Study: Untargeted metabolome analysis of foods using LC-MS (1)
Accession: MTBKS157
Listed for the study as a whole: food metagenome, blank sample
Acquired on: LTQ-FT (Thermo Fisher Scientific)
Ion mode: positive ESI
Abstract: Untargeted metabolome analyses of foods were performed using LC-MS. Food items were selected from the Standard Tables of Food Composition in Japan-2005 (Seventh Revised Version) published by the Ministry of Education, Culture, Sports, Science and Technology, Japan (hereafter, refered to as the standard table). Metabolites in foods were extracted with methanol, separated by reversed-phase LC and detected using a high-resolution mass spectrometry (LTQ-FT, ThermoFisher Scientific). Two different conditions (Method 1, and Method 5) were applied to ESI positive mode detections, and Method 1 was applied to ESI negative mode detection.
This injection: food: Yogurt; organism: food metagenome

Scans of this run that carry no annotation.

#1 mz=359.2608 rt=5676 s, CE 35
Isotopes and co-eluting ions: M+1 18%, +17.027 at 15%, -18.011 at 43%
peakList = [(135.0193, 23), (247.2872, 54), (251.2285, 376), (265.3132, 120), (315.2885, 36), (323.2054, 27), (341.2831, 999)]

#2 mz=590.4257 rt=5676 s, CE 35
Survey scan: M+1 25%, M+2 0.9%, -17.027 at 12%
peakList = [(291.2846, 49), (447.2683, 43), (573.3325, 999), (574.4052, 350)]

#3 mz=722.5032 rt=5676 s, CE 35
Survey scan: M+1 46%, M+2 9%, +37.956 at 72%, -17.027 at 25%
peakList = [(309.0318, 42), (335.3639, 47), (353.2740, 47), (387.4395, 39), (422.9125, 38), (492.3315, 41), (579.2093, 64), (616.0289, 52), (704.8687, 75), (705.4730, 999)]

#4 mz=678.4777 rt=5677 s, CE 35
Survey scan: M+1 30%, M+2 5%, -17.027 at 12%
peakList = [(291.2556, 74), (335.1822, 54), (353.0460, 27), (535.3937, 36), (573.3393, 34), (617.2342, 39), (661.2800, 999)]

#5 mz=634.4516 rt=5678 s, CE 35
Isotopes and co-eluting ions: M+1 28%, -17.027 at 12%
peakList = [(291.2965, 29), (292.3348, 20), (335.0912, 30), (336.1998, 28), (491.1352, 52), (492.1206, 22), (529.5156, 27), (574.5016, 29), (617.3193, 677), (618.2767, 999)]

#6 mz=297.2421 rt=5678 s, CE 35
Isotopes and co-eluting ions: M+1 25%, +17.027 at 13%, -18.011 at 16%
peakList = [(139.1646, 32), (197.0784, 38), (237.2384, 28), (239.1952, 80), (279.1518, 999)]

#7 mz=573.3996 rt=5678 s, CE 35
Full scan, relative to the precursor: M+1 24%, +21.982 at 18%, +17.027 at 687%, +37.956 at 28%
peakList = [(175.2206, 310), (251.0708, 408), (291.3619, 999), (335.0514, 570), (359.3325, 305), (447.2399, 539), (484.8737, 564), (529.3431, 812), (554.7505, 937), (555.4564, 886)]

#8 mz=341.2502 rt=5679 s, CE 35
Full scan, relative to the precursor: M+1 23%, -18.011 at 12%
peakList = [(143.0676, 76), (169.0482, 70), (173.1684, 54), (210.9665, 54), (281.3024, 42), (287.3298, 35), (295.2989, 33), (299.3677, 27), (305.2542, 60), (323.3589, 999)]

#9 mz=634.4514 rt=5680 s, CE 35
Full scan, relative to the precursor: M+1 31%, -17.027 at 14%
peakList = [(191.0880, 25), (291.1305, 22), (292.2783, 38), (309.2814, 30), (336.1821, 40), (424.1260, 30), (491.4139, 23), (574.3525, 35), (617.5103, 262), (618.3229, 999)]

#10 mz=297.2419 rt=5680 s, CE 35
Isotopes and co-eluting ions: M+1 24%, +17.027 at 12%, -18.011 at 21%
peakList = [(139.0025, 39), (197.0483, 48), (237.1956, 30), (239.1417, 85), (261.2000, 26), (279.1746, 999)]

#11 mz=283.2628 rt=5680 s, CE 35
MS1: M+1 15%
peakList = [(107.1075, 226), (108.9914, 214), (114.9318, 79), (140.9171, 77), (165.0155, 223), (177.2033, 258), (213.1086, 291), (247.1140, 818), (265.1722, 999), (268.3015, 160)]

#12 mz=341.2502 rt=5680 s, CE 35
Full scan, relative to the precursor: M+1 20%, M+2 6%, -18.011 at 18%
peakList = [(121.0498, 36), (142.8968, 47), (158.9700, 32), (168.9319, 38), (173.0457, 31), (187.0263, 45), (211.1152, 92), (247.2104, 70), (305.1693, 42), (323.3757, 999)]

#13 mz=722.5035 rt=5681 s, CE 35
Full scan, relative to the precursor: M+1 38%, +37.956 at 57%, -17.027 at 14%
peakList = [(233.2544, 26), (252.9176, 30), (309.3570, 35), (448.9080, 65), (579.3499, 88), (615.6550, 40), (673.5538, 32), (684.2022, 34), (703.9114, 29), (705.4078, 999)]

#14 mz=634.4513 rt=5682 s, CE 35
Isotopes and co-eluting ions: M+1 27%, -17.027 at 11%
peakList = [(291.1657, 45), (292.2653, 34), (335.2034, 35), (530.4333, 27), (574.3290, 49), (617.2997, 390), (618.4218, 999)]

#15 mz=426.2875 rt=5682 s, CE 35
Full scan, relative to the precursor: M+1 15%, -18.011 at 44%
peakList = [(354.3348, 254), (366.3255, 371), (367.9789, 136), (373.1004, 139), (389.3502, 168), (390.4038, 175), (391.1535, 146), (394.3933, 138), (408.3179, 999), (409.1929, 183)]

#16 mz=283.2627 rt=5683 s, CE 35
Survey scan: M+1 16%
peakList = [(94.9027, 43), (114.9683, 50), (120.9827, 44), (149.1637, 54), (170.9580, 50), (199.0825, 51), (224.8628, 47), (227.0184, 48), (247.2648, 321), (265.1942, 999)]

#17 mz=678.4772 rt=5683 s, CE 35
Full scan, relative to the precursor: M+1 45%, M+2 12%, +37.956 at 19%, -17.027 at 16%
peakList = [(252.9320, 34), (310.2529, 78), (379.3107, 34), (442.4062, 39), (573.3973, 35), (617.6256, 73), (643.2071, 37), (660.7641, 42), (661.3705, 837), (662.3424, 999)]

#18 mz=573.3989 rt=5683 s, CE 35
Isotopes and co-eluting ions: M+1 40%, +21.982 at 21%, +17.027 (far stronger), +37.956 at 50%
peakList = [(220.9952, 382), (235.2006, 217), (252.8723, 203), (255.1009, 249), (291.1795, 999), (323.2464, 291), (335.3817, 637), (447.1298, 364), (555.1306, 541), (556.0590, 207)]

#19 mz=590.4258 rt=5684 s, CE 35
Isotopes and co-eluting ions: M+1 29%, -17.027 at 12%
peakList = [(291.2010, 57), (335.2578, 27), (447.3020, 40), (485.2119, 22), (573.2892, 999)]

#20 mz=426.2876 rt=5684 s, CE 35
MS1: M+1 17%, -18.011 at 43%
peakList = [(197.1800, 154), (262.0889, 262), (339.2996, 176), (354.3580, 399), (356.9464, 168), (366.2055, 761), (370.4305, 165), (373.1666, 168), (390.3784, 434), (408.2236, 999)]

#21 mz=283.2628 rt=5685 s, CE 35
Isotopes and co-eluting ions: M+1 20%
peakList = [(95.0734, 71), (134.8737, 108), (142.9934, 50), (170.8424, 50), (177.1391, 52), (185.0589, 48), (199.0973, 45), (224.7714, 40), (239.0430, 44), (265.2613, 999)]

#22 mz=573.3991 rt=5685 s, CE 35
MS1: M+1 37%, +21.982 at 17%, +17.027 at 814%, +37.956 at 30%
peakList = [(221.0553, 195), (235.0150, 168), (255.1248, 186), (265.1180, 153), (291.2277, 999), (335.1133, 272), (447.1876, 304), (480.9527, 346), (485.2700, 164), (555.2822, 279)]

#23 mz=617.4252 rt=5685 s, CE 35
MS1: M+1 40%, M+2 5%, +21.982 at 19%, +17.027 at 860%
peakList = [(291.2316, 731), (317.3727, 489), (334.7775, 332), (357.0482, 407), (491.1384, 941), (495.5522, 430), (529.2549, 659), (556.7563, 800), (573.3737, 999), (582.7543, 351)]

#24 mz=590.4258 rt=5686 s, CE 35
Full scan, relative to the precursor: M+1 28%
peakList = [(291.1999, 25), (334.9584, 28), (379.3516, 27), (447.1038, 26), (485.4221, 51), (529.4493, 22), (573.2634, 999)]

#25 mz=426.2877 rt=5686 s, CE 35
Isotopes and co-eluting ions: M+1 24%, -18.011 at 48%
peakList = [(280.2928, 254), (281.0404, 238), (331.9869, 230), (339.3178, 421), (353.9930, 415), (390.3348, 408), (391.4041, 266), (407.7658, 624), (408.3957, 999), (409.4646, 279)]

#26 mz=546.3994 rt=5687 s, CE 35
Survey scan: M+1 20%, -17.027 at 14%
peakList = [(335.0325, 30), (403.2574, 37), (528.6601, 146), (529.3191, 999)]

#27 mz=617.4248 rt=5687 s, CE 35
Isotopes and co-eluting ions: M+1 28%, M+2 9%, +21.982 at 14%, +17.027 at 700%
peakList = [(235.2941, 558), (265.1733, 464), (278.9709, 313), (335.2454, 863), (491.3024, 398), (511.4625, 455), (529.3873, 473), (573.3423, 999), (598.9949, 717), (599.6763, 507)]

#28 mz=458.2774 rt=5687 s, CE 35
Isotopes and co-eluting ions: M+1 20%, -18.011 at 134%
peakList = [(136.9804, 29), (149.1344, 32), (188.7721, 32), (315.2888, 27), (363.4446, 39), (397.4852, 29), (430.2598, 28), (439.2858, 64), (440.2497, 267), (441.3327, 999)]

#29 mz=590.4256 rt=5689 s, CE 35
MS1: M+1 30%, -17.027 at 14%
peakList = [(291.2600, 34), (335.1165, 22), (447.2404, 26), (573.2927, 999)]

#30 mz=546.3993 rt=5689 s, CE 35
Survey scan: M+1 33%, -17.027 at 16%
peakList = [(335.1696, 26), (403.2750, 21), (529.2245, 999)]

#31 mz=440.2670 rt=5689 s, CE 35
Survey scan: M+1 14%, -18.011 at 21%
peakList = [(154.8952, 144), (219.0343, 187), (273.1195, 144), (285.1155, 152), (305.1491, 147), (353.3139, 360), (357.1709, 245), (394.2491, 150), (404.1531, 269), (422.0081, 999)]

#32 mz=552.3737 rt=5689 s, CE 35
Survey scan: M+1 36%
peakList = [(242.9761, 55), (283.1220, 67), (285.0552, 291), (355.3856, 625), (372.8674, 999), (475.4385, 42), (489.4466, 87), (503.0203, 41), (534.1601, 246), (535.5292, 62)]

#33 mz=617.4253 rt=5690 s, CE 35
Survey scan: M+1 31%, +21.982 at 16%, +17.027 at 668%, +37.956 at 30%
peakList = [(282.9386, 213), (334.9237, 265), (348.4185, 241), (485.3228, 285), (529.4113, 600), (549.4677, 340), (568.2728, 250), (573.3398, 999), (598.2815, 310), (599.2657, 646)]

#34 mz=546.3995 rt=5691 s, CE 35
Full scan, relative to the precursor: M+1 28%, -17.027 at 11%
peakList = [(335.2281, 38), (403.1489, 60), (529.2672, 999)]

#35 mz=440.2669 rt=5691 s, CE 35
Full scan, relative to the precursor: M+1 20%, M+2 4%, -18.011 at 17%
peakList = [(137.0407, 261), (173.1400, 244), (187.0645, 436), (277.2349, 395), (281.1761, 366), (387.3435, 698), (390.9653, 371), (397.6624, 296), (422.2442, 999), (423.1483, 801)]

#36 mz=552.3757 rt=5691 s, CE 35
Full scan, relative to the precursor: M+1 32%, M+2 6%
peakList = [(285.3170, 578), (355.3839, 999), (371.6869, 142), (372.4039, 547), (373.0076, 888), (466.4979, 119), (485.5630, 82), (492.1950, 113), (533.7898, 142), (534.9545, 165)]

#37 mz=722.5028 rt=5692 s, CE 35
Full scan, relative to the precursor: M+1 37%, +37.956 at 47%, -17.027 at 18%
peakList = [(235.0841, 35), (334.9847, 52), (579.3555, 63), (617.2971, 83), (674.8339, 26), (678.2647, 26), (687.3771, 39), (691.1063, 35), (704.8726, 123), (705.4761, 999)]

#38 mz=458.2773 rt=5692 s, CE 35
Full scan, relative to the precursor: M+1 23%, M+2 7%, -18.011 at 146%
peakList = [(149.0587, 34), (325.1306, 40), (381.2622, 37), (409.3842, 108), (411.3152, 42), (423.1126, 40), (426.3679, 40), (427.0931, 44), (440.3539, 266), (441.3346, 999)]

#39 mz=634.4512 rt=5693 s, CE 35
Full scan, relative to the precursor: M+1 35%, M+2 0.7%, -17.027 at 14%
peakList = [(291.3097, 55), (335.2142, 35), (491.1865, 27), (573.3434, 27), (617.3057, 999)]

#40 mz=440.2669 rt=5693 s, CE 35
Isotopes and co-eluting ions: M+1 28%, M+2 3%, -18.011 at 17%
peakList = [(167.0656, 94), (281.1251, 217), (351.2711, 112), (353.3146, 159), (391.1457, 303), (394.3076, 127), (404.7501, 153), (421.7232, 498), (422.3835, 999), (423.5094, 86)]

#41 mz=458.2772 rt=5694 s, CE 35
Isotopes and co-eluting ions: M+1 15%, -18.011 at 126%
peakList = [(265.2361, 49), (387.4484, 92), (389.7895, 53), (413.2476, 54), (423.2924, 102), (426.8928, 111), (429.0821, 102), (439.7301, 58), (440.6998, 580), (441.4936, 999)]

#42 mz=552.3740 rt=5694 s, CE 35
peakList = [(285.3478, 590), (355.2810, 570), (372.9429, 999), (466.3850, 62), (492.3894, 49), (503.4351, 60), (517.2831, 61), (521.1078, 98), (534.4617, 234), (535.3898, 72)]

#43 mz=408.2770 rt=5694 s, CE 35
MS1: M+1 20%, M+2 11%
peakList = [(180.8161, 254), (280.9924, 118), (341.1694, 190), (343.2088, 120), (359.4241, 154), (366.9861, 102), (372.7728, 118), (376.8174, 249), (390.3695, 999), (391.1558, 257)]

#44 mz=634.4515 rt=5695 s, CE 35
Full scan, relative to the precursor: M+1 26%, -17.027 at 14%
peakList = [(291.0924, 46), (299.1107, 27), (308.9623, 20), (335.3172, 34), (491.0930, 21), (573.2942, 22), (617.2988, 999)]

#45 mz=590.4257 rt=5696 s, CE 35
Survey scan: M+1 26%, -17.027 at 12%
peakList = [(291.2334, 34), (447.1790, 24), (485.3555, 22), (573.2966, 999), (574.2823, 368)]

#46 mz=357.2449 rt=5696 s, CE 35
peakList = [(233.1827, 22), (247.2856, 40), (251.2036, 385), (265.1768, 152), (309.6804, 21), (315.3636, 38), (323.3418, 45), (341.2649, 999)]

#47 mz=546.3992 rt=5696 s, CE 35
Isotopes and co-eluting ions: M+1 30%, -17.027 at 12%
peakList = [(403.1405, 29), (404.2627, 34), (529.2560, 999), (530.3177, 887)]

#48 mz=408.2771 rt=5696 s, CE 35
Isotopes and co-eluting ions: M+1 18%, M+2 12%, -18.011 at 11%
peakList = [(286.9929, 175), (310.3646, 179), (318.6816, 246), (340.8181, 163), (357.2722, 152), (366.9886, 293), (372.2051, 305), (373.0432, 238), (377.0019, 392), (390.2700, 999)]

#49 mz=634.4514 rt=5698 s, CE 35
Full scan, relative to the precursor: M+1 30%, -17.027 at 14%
peakList = [(291.2731, 30), (335.0583, 66), (491.2871, 28), (529.3425, 24), (573.2433, 30), (617.3469, 999)]

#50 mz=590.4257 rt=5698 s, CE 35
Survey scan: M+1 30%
peakList = [(291.2317, 33), (447.2197, 22), (573.2863, 999), (574.3658, 346)]

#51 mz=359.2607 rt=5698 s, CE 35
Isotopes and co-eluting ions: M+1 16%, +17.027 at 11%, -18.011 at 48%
peakList = [(120.9284, 21), (247.1815, 114), (251.2263, 269), (315.3561, 64), (341.2647, 999)]

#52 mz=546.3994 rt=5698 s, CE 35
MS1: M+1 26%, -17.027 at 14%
peakList = [(292.2992, 23), (335.1440, 32), (403.2497, 28), (529.2545, 999), (530.3081, 999)]

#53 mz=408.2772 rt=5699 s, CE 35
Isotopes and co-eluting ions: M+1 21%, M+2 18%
peakList = [(241.1082, 177), (287.3539, 300), (305.3362, 261), (308.3026, 170), (323.3203, 209), (346.7436, 168), (348.1713, 247), (359.0896, 614), (390.4708, 999), (391.2834, 343)]

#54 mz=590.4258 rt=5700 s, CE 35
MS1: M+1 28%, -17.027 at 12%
peakList = [(291.1993, 30), (447.2911, 27), (573.2704, 999), (574.2980, 373)]

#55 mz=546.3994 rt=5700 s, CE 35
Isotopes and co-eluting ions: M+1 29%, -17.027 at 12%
peakList = [(291.2606, 27), (403.2570, 24), (404.2976, 22), (529.3024, 999), (530.3072, 905)]

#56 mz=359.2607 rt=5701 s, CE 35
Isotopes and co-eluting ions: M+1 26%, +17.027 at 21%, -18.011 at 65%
peakList = [(247.2151, 76), (251.3154, 257), (265.3047, 115), (323.1614, 33), (341.3359, 999)]

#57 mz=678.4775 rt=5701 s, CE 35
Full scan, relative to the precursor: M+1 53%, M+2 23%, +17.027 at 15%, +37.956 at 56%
peakList = [(291.2580, 74), (418.0002, 28), (423.0735, 184), (467.6594, 47), (480.1912, 56), (561.6285, 35), (573.4497, 128), (643.3795, 37), (647.2761, 42), (661.3976, 999)]

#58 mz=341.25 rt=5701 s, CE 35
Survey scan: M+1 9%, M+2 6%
peakList = [(122.8810, 29), (143.0062, 45), (149.1265, 45), (158.8611, 49), (169.0085, 58), (173.0582, 61), (211.1305, 52), (295.3000, 40), (305.6954, 32), (323.3191, 999)]

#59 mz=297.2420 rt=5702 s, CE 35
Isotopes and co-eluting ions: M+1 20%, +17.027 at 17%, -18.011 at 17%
peakList = [(138.9859, 46), (152.9075, 33), (196.8589, 82), (221.2510, 29), (237.2769, 24), (239.1349, 112), (279.1318, 999)]

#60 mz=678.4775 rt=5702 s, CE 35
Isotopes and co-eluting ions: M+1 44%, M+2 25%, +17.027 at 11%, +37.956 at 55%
peakList = [(255.1723, 35), (291.3542, 57), (335.1609, 87), (343.0263, 31), (529.3278, 32), (535.4275, 38), (579.4920, 47), (617.1373, 48), (643.1193, 34), (661.3893, 999)]

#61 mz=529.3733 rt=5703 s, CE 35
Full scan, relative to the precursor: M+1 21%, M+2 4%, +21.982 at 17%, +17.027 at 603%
peakList = [(208.9221, 216), (247.2274, 112), (291.2682, 186), (315.2092, 146), (335.2441, 148), (403.3014, 999), (441.2730, 158), (460.9818, 109), (498.2691, 121), (511.1078, 156)]

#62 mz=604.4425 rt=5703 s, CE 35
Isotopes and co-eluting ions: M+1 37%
peakList = [(290.9110, 68), (311.2107, 116), (335.0946, 183), (359.0772, 62), (447.0540, 304), (503.9847, 61), (536.7086, 82), (549.6800, 75), (573.2610, 999), (573.8638, 68)]

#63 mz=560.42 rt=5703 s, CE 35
peakList = [(247.2430, 60), (291.3155, 180), (309.3096, 36), (319.2089, 36), (403.1957, 249), (461.9639, 46), (522.3834, 41), (525.3755, 58), (529.4119, 999), (543.3565, 65)]

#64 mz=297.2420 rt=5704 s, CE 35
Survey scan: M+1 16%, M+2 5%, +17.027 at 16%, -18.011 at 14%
peakList = [(138.9173, 63), (153.0014, 57), (180.9672, 66), (197.0415, 82), (219.1302, 27), (220.9157, 28), (239.2031, 173), (253.0313, 24), (261.3055, 34), (279.2765, 999)]

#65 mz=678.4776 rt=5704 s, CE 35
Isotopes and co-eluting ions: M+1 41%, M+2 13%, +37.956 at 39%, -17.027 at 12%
peakList = [(291.2849, 23), (397.2766, 22), (535.3138, 43), (555.5233, 25), (573.0707, 22), (617.3110, 76), (657.0352, 42), (661.2404, 999), (662.8976, 32)]

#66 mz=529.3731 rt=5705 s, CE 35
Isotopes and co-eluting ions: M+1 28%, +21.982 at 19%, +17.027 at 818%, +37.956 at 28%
peakList = [(209.0983, 271), (210.9661, 209), (273.1555, 290), (291.2706, 999), (335.0737, 876), (403.2927, 851), (441.1329, 251), (485.1916, 198), (492.0880, 193), (511.3965, 486)]

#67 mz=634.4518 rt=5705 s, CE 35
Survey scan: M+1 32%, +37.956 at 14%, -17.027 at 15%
peakList = [(292.3408, 25), (309.1837, 25), (404.8725, 53), (426.5008, 29), (464.4337, 26), (491.4970, 26), (529.9432, 23), (604.0833, 26), (617.2512, 335), (618.3069, 999)]

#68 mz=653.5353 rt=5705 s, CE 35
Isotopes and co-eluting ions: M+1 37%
peakList = [(201.0697, 56), (327.2430, 129), (365.3512, 116), (387.2963, 80), (443.1476, 44), (455.1439, 106), (531.8612, 191), (544.2087, 98), (600.5800, 73), (635.5373, 999)]

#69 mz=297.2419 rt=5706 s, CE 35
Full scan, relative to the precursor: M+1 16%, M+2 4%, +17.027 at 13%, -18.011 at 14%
peakList = [(138.9807, 41), (153.0185, 26), (197.0649, 58), (221.1388, 30), (239.1141, 85), (261.2275, 23), (279.2490, 999)]

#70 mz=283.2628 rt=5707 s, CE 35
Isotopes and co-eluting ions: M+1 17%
peakList = [(94.9971, 87), (100.9051, 74), (135.1328, 187), (153.0139, 64), (164.8614, 86), (171.1743, 71), (198.8495, 63), (225.1191, 106), (247.3040, 479), (265.1573, 999)]

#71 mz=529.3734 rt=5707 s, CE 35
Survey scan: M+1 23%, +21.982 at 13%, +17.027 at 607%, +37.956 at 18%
peakList = [(176.9683, 111), (279.1337, 150), (291.2377, 477), (315.1799, 113), (317.2562, 120), (335.1133, 782), (359.0063, 115), (403.1949, 999), (485.3809, 122), (511.2303, 306)]

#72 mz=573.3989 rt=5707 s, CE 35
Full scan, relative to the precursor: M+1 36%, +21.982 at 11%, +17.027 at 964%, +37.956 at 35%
peakList = [(246.9700, 363), (291.2561, 791), (335.0812, 643), (379.2996, 274), (447.2953, 999), (467.9161, 313), (485.4493, 307), (529.3867, 425), (555.4206, 882), (556.3957, 254)]

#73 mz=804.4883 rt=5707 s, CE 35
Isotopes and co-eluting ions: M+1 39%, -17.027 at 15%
peakList = [(309.0085, 101), (339.2921, 65), (386.9211, 123), (489.2490, 78), (503.7886, 77), (639.1240, 80), (655.2532, 73), (683.2449, 292), (726.4858, 64), (787.2143, 999)]

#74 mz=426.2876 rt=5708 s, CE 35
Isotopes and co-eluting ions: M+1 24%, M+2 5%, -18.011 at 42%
peakList = [(213.1086, 135), (226.9685, 89), (281.2459, 318), (315.3683, 106), (339.3000, 152), (390.0534, 133), (391.1120, 254), (396.2553, 82), (408.1197, 999), (409.3774, 130)]

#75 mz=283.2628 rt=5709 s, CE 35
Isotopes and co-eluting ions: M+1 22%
peakList = [(95.0215, 50), (135.1722, 81), (149.0900, 57), (165.0779, 45), (185.1535, 58), (199.1006, 58), (212.8940, 82), (225.1096, 125), (247.2175, 366), (265.1774, 999)]

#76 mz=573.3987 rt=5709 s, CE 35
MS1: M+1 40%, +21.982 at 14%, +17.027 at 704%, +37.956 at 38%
peakList = [(177.1253, 247), (221.0753, 612), (247.2294, 254), (291.1970, 999), (316.9276, 585), (335.2482, 511), (447.1453, 518), (485.3859, 186), (513.1458, 202), (554.6155, 282)]

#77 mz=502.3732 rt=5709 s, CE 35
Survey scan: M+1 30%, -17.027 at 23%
peakList = [(359.2121, 48), (485.2995, 999)]

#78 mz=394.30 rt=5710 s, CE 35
peakList = [(274.7712, 607), (282.2607, 355), (316.9022, 485), (319.2438, 450), (335.1931, 267), (358.1783, 999), (359.1571, 450), (377.1156, 596)]

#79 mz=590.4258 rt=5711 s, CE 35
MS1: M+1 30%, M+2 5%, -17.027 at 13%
peakList = [(291.1683, 50), (335.1113, 27), (447.1978, 40), (485.1752, 25), (573.2695, 999)]

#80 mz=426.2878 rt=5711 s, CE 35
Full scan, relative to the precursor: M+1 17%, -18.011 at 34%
peakList = [(153.0967, 65), (167.0879, 69), (281.2252, 58), (287.9832, 65), (380.3326, 117), (385.1529, 47), (395.4547, 223), (398.3014, 66), (408.1940, 999), (409.1315, 105)]

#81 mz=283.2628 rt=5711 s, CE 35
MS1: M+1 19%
peakList = [(148.9077, 69), (151.0338, 93), (154.9793, 74), (164.9940, 86), (185.0835, 76), (199.1100, 80), (213.1670, 123), (225.1589, 79), (247.2165, 369), (265.1867, 999)]

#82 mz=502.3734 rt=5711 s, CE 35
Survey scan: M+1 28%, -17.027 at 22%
peakList = [(359.1887, 29), (484.6995, 76), (485.3807, 999)]

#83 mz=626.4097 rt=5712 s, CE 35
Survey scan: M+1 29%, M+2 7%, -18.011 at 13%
peakList = [(391.1313, 168), (429.2215, 999), (446.7576, 146), (456.1536, 92), (491.2123, 209), (563.3098, 123), (590.4484, 133), (591.2932, 101), (608.1841, 508), (609.3040, 511)]

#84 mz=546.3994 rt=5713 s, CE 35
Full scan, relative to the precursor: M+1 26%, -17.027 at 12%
peakList = [(335.1805, 34), (403.2130, 41), (528.8027, 91), (529.4142, 999)]

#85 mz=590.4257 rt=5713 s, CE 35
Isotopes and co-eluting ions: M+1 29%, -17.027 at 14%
peakList = [(291.2664, 37), (335.1487, 21), (447.3764, 40), (485.3378, 21), (573.3502, 999)]

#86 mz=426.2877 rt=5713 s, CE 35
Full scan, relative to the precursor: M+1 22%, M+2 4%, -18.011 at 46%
peakList = [(324.3871, 101), (340.2927, 85), (353.1407, 120), (355.2811, 104), (357.1021, 120), (380.2434, 81), (406.3158, 81), (408.1074, 999), (409.0552, 89), (415.6521, 90)]

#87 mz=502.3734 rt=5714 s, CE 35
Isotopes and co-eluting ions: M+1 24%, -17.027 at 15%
peakList = [(359.2171, 40), (485.2309, 999)]

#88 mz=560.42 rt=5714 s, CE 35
peakList = [(176.8345, 42), (289.3563, 37), (291.2947, 39), (297.0496, 61), (335.2529, 89), (403.2625, 182), (477.0341, 38), (497.1891, 39), (524.4140, 42), (529.3725, 999)]

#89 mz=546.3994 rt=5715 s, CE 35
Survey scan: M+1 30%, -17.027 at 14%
peakList = [(335.1417, 31), (403.1603, 38), (529.2545, 999)]

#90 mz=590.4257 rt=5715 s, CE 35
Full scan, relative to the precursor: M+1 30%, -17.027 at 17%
peakList = [(291.3076, 41), (379.1348, 23), (447.2198, 58), (573.3348, 999)]

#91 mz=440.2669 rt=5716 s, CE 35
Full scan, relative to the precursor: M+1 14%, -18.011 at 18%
peakList = [(255.2352, 181), (259.1974, 162), (261.1152, 190), (271.9382, 178), (357.1251, 212), (394.3174, 159), (404.8854, 464), (409.4094, 217), (422.1905, 999), (423.2599, 311)]

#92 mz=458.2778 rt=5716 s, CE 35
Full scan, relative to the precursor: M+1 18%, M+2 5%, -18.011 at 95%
peakList = [(315.2430, 45), (363.3170, 24), (408.6806, 48), (426.3598, 23), (439.1206, 33), (440.1429, 117), (441.2336, 999)]

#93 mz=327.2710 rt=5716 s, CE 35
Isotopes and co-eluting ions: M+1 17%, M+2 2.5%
peakList = [(213.1309, 30), (214.0866, 25), (228.1050, 25), (250.2625, 59), (268.0970, 23), (279.1120, 165), (282.0281, 40), (297.1939, 164), (300.1705, 34), (310.2307, 999)]

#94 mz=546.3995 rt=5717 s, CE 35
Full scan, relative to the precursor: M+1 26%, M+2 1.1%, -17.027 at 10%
peakList = [(335.1658, 23), (403.3290, 40), (529.2766, 999)]

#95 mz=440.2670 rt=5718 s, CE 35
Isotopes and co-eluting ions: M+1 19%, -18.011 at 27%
peakList = [(175.0702, 161), (244.2198, 125), (287.1403, 149), (353.0810, 374), (367.3237, 230), (386.7268, 120), (391.1866, 153), (404.7065, 463), (422.1078, 999), (423.1400, 297)]

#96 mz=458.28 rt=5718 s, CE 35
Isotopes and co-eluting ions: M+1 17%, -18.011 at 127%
peakList = [(174.1746, 31), (305.0815, 21), (315.2162, 28), (387.8130, 28), (426.6945, 102), (427.3996, 56), (439.4333, 134), (440.2748, 230), (441.3099, 999)]

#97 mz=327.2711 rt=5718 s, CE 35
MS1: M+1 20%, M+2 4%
peakList = [(129.9903, 25), (169.9872, 24), (214.0915, 29), (228.2831, 23), (250.2255, 73), (279.1165, 151), (282.2262, 42), (297.1481, 189), (310.2485, 999), (311.3599, 29)]

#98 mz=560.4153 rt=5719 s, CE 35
peakList = [(291.1185, 214), (307.1957, 42), (327.0776, 43), (335.3087, 141), (375.9086, 38), (403.2078, 357), (485.0644, 69), (499.4514, 56), (529.2953, 999), (542.3360, 105)]

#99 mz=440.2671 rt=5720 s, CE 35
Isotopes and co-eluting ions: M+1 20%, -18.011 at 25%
peakList = [(147.8986, 80), (152.8965, 132), (161.1989, 84), (276.7637, 85), (382.9051, 117), (404.3248, 132), (405.2476, 143), (409.1078, 122), (421.4294, 185), (422.2466, 999)]

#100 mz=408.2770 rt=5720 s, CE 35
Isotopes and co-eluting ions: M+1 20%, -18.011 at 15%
peakList = [(281.0480, 247), (313.3205, 185), (334.2635, 390), (350.0268, 260), (358.8428, 299), (367.2789, 196), (372.8223, 908), (390.1276, 958), (390.8543, 999), (393.1342, 216)]
